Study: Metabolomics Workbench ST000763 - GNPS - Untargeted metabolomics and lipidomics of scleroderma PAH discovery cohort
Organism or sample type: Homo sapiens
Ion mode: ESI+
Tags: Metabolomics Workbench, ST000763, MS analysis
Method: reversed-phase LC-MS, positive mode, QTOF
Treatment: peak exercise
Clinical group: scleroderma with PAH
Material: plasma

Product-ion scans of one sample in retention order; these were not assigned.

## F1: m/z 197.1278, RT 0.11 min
57.071|6
95.058|6
112.049|4
113.030|100
113.066|11
113.946|32
114.951|13
127.044|6
137.101|5
141.085|16
152.921|14
154.904|4
154.968|12
155.038|4
155.075|87
155.113|12
155.972|28
168.067|4
169.069|5
169.887|9
180.091|11

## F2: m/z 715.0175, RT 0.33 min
177.043|6
179.040|10
181.038|4
232.042|7
234.041|5
283.048|7
285.047|29
287.044|30
289.042|8
336.052|10
338.050|63
340.047|100
342.043|44
344.041|5
391.053|24
393.050|54
395.047|36
397.042|6
444.055|19
446.054|73
447.053|4
448.051|69
450.048|17
497.060|9
499.057|58
501.052|98
503.049|33
552.058|9
554.057|25
556.056|11
605.063|5
607.060|24
609.055|26
660.061|7
662.056|18

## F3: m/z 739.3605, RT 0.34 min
155.069|9
173.079|11
208.102|3
217.107|21
261.134|5
309.137|2
316.149|2
345.155|4
371.179|3
389.178|10
433.207|27
434.209|2
450.231|2
472.566|2
477.218|3
477.233|4
532.247|2
543.192|3
552.078|4
558.769|2
561.255|6
573.239|2
587.265|2
605.268|3
606.060|3
636.307|3
649.303|10
649.326|4
657.826|2
666.825|4
693.326|9
721.842|7
722.336|3
730.832|2
730.862|5
739.361|100

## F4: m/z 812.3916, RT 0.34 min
155.070|2
173.079|2
217.106|4
261.134|1
323.160|1
327.150|1
345.154|1
389.179|5
433.208|10
451.224|1
477.243|2
543.255|1
561.253|6
596.521|1
598.528|2
600.536|1
600.609|1
605.279|4
649.305|8
651.296|1
667.318|2
671.297|1
693.338|1
759.332|1
777.353|13
795.307|1
795.356|2
795.388|2
803.843|1
812.383|100

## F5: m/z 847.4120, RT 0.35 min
112.894|4
155.073|5
173.081|4
304.740|5
308.735|3
389.181|4
420.674|3
422.654|6
433.203|10
554.573|4
556.559|4
561.254|4
596.524|4
605.281|3
628.467|4
649.290|10
684.453|4
686.433|46
686.477|6
688.433|51
739.430|7
739.448|3
741.440|7
741.464|3
777.342|5
792.358|9
792.391|6
792.428|5
794.344|4
794.377|23
794.412|3
794.460|10
838.882|5
844.675|6
847.421|100

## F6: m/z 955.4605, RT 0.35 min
112.895|77
114.893|29
136.938|54
218.941|27
234.919|38
272.823|25
276.899|64
284.969|37
292.874|100
294.873|65
300.946|61
316.912|48
424.927|34
433.008|31
456.885|35
462.676|28
492.797|38
509.128|26
516.839|51
693.722|30
709.642|20
775.704|42
835.162|22
857.813|22
868.888|22
873.695|33
888.671|22
895.164|68
901.049|23
906.936|23
914.543|29
915.278|23
925.689|34

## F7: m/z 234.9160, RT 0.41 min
136.940|100
234.916|27

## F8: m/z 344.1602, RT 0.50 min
88.113|24
98.984|15
135.078|5
174.991|17
215.027|9
250.998|11
251.043|4
262.119|5
273.185|5
291.190|5
303.120|7
309.206|9
327.006|27
327.079|100
327.206|8
344.165|17

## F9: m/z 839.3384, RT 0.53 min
425.135|34
453.166|100
839.338|13

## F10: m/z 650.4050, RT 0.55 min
119.085|6
219.174|65
415.210|29
432.235|9
650.403|100

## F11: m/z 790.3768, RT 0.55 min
105.069|8
121.063|4
267.124|9
369.170|7
375.253|4
376.198|4
376.265|4
387.178|100
404.207|67
415.218|5
438.196|6
453.167|11
454.170|4
790.377|38

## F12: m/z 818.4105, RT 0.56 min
119.085|11
281.137|5
387.180|28
404.206|16
415.211|100
432.237|51
818.409|27

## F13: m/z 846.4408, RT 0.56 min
119.085|14
135.080|7
281.138|15
295.117|5
397.201|5
415.209|100
432.235|52
846.437|18

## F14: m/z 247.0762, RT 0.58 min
65.045|2
79.056|2
91.055|47
97.065|3
105.077|5
107.084|2
113.094|2
119.084|9
133.063|21
135.083|5
155.016|36
159.086|4
194.161|2
230.145|6
247.079|100

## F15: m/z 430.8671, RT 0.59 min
119.085|6
129.057|6
133.064|100
151.077|5
279.120|19
280.126|4
297.132|93
413.206|5
414.201|18
414.312|5
415.210|12

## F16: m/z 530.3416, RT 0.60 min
88.113|10
89.061|9
115.087|4
116.107|13
116.142|100
133.084|13
177.109|9
231.194|4
297.130|6
341.112|5
341.123|4
415.243|7
415.264|13
417.220|15
454.162|4
469.347|4
495.397|6
513.362|42
530.336|45

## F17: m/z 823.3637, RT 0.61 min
409.162|18
437.192|100
823.366|33

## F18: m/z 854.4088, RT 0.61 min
437.191|51
438.196|92
439.198|100
440.201|48
837.396|7
854.403|90

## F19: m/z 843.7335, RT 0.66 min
415.214|13
416.211|9
428.319|6
429.238|6
429.259|5
429.286|6
429.309|5
429.330|5
432.244|9
433.234|5
437.190|14
453.164|100
455.170|6
456.170|9

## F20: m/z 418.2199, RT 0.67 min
107.085|2
119.086|47
120.088|45
121.092|14
122.096|3
133.064|2
135.080|5
136.084|5
137.086|3
284.148|2
297.125|2
418.219|100

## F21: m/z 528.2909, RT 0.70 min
100.112|5
114.092|11
119.085|49
133.086|8
135.079|9
173.974|5
177.108|5
195.121|4
199.986|5
206.012|9
230.012|5
239.149|9
248.022|5
260.010|8
281.135|10
290.040|5
304.054|6
327.200|34
334.059|12
394.086|15
415.211|100
457.362|5
468.133|57
475.368|7
493.381|24
511.387|26

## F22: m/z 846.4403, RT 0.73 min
119.086|12
135.080|6
281.139|14
295.118|4
397.201|5
415.210|100
432.237|37
846.438|12

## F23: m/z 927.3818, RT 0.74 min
453.159|20
513.178|100
867.359|48
927.382|65

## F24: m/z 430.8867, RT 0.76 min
75.002|3
83.051|1
98.984|26
105.072|1
111.042|3
119.087|4
120.088|3
133.065|30
133.099|2
134.069|8
135.080|2
136.999|2
145.099|1
151.076|2
177.129|3
208.953|30
210.951|15
263.125|9
264.130|12
279.118|12
280.126|18
297.137|7
318.920|18
320.918|31
377.290|4
395.185|2
395.293|5
396.194|10
413.194|3
413.208|2
413.240|1
413.297|2
414.199|26
415.216|5
430.890|100

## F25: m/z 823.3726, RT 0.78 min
409.171|23
437.193|100
823.377|54

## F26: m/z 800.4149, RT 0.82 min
119.085|9
281.137|6
313.119|11
369.182|55
386.205|34
415.210|100
432.237|32
800.415|27

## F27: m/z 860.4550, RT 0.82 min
119.084|6
415.211|19
429.226|100
432.239|6
446.252|67
860.446|30

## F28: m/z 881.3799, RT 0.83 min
453.166|14
467.183|100
881.385|24

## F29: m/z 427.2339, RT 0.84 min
59.063|22
119.085|4
133.064|2
133.083|2
185.124|1
266.172|1
283.168|4
284.183|4
307.114|1
346.281|1
391.304|1
409.334|2
410.207|2
410.311|7
427.233|100

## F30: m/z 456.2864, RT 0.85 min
59.062|5
88.113|29
119.086|2
156.138|2
375.327|2
385.309|3
397.197|1
403.322|5
421.330|6
439.341|6
456.281|100

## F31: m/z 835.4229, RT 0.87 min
421.216|100
437.192|51
835.415|65

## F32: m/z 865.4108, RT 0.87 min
416.217|4
433.176|7
434.175|6
437.192|54
451.145|13
451.209|100
453.166|38
481.210|4
865.413|63

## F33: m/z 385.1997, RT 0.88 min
133.065|100
251.126|62
332.264|5
385.200|14

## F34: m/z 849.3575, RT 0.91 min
407.183|5
416.210|6
417.214|5
435.164|100
437.189|70
453.169|28
465.223|5

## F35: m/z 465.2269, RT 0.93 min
59.062|2
69.045|3
88.113|1
119.088|1
133.070|1
147.072|1
159.113|2
235.161|1
279.230|2
289.205|1
293.044|1
315.228|2
317.236|1
321.234|1
349.096|5
361.230|1
363.295|1
363.336|1
383.340|1
393.315|1
397.201|3
401.337|4
405.163|14
405.220|5
407.191|1
411.326|3
412.326|1
419.346|1
429.317|3
429.337|6
430.299|1
447.246|1
447.346|12
448.124|1
448.208|5
465.226|100

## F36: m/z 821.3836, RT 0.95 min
407.182|100
437.192|100
453.165|9
479.243|5
821.384|55

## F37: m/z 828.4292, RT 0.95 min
119.086|22
263.126|21
281.132|7
372.310|10
397.202|100
413.269|9
414.223|82
415.210|100
427.210|6
429.311|4
432.237|66
437.194|20
438.198|24
444.252|7
828.437|98

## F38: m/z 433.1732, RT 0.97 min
119.085|35
120.089|19
133.065|4
135.080|13
136.083|8
281.137|6
282.140|10
416.215|100

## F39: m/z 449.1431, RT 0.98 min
59.061|4
133.062|8
260.992|8
315.101|11
337.025|34
366.204|8
393.084|88
403.364|4
413.343|10
431.356|26
449.149|100

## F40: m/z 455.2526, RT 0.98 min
59.063|25
88.110|1
119.087|1
143.117|2
240.158|1
337.205|2
401.312|1
402.303|1
437.364|2
438.220|1
438.248|2
438.353|4
455.255|100
